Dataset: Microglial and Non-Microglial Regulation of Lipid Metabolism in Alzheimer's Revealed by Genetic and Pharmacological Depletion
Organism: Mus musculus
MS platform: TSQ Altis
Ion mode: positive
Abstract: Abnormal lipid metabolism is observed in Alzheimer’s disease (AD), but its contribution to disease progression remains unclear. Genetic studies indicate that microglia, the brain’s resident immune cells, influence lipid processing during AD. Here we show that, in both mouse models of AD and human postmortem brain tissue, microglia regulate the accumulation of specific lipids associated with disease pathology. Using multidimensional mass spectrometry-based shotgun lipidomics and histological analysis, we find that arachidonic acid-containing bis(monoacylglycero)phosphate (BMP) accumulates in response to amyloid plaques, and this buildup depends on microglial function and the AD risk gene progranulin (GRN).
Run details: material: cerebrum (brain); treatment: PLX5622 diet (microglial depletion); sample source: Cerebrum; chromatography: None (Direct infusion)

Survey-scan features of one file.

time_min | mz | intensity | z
0.89 | 601.6 | 2.2e5 | -
0.89 | 614.7 | 2.1e5 | -
0.89 | 919.0 | 1.9e5 | -
0.89 | 586.9 | 1.9e5 | -
0.89 | 643.9 | 1.8e5 | -
0.89 | 558.7 | 1.7e5 | -
0.90 | 637.0 | 2.3e5 | -
0.90 | 659.6 | 2.1e5 | -
0.90 | 506.2 | 2.1e5 | -
0.90 | 939.0 | 2.0e5 | -
0.90 | 578.3 | 1.8e5 | -
0.90 | 588.2 | 1.8e5 | -
0.90 | 611.8 | 1.6e5 | -
0.92 | 629.1 | 2.4e5 | -
0.92 | 689.8 | 2.2e5 | -
0.92 | 686.8 | 2.1e5 | -
0.92 | 900.9 | 2.1e5 | -
0.92 | 990.6 | 1.9e5 | -
0.92 | 656.6 | 1.9e5 | -
0.92 | 588.8 | 1.8e5 | -
0.92 | 556.0 | 1.8e5 | -
0.92 | 540.2 | 1.5e5 | -
0.92 | 929.3 | 1.5e5 | -
0.92 | 608.2 | 1.4e5 | -
0.94 | 655.7 | 2.2e5 | -
0.94 | 981.0 | 1.9e5 | -
0.94 | 571.1 | 1.8e5 | -
0.94 | 618.0 | 1.7e5 | -
0.94 | 921.1 | 1.7e5 | -
0.94 | 562.0 | 1.5e5 | -
0.94 | 666.6 | 1.5e5 | -
0.94 | 643.1 | 1.5e5 | -
0.94 | 584.4 | 1.4e5 | -
0.95 | 942.6 | 2.3e5 | -
0.95 | 939.8 | 2.2e5 | -
0.95 | 919.6 | 2.0e5 | -
0.95 | 590.5 | 2.0e5 | -
0.95 | 619.9 | 1.9e5 | -
0.95 | 948.2 | 1.9e5 | -
0.95 | 993.2 | 1.9e5 | -
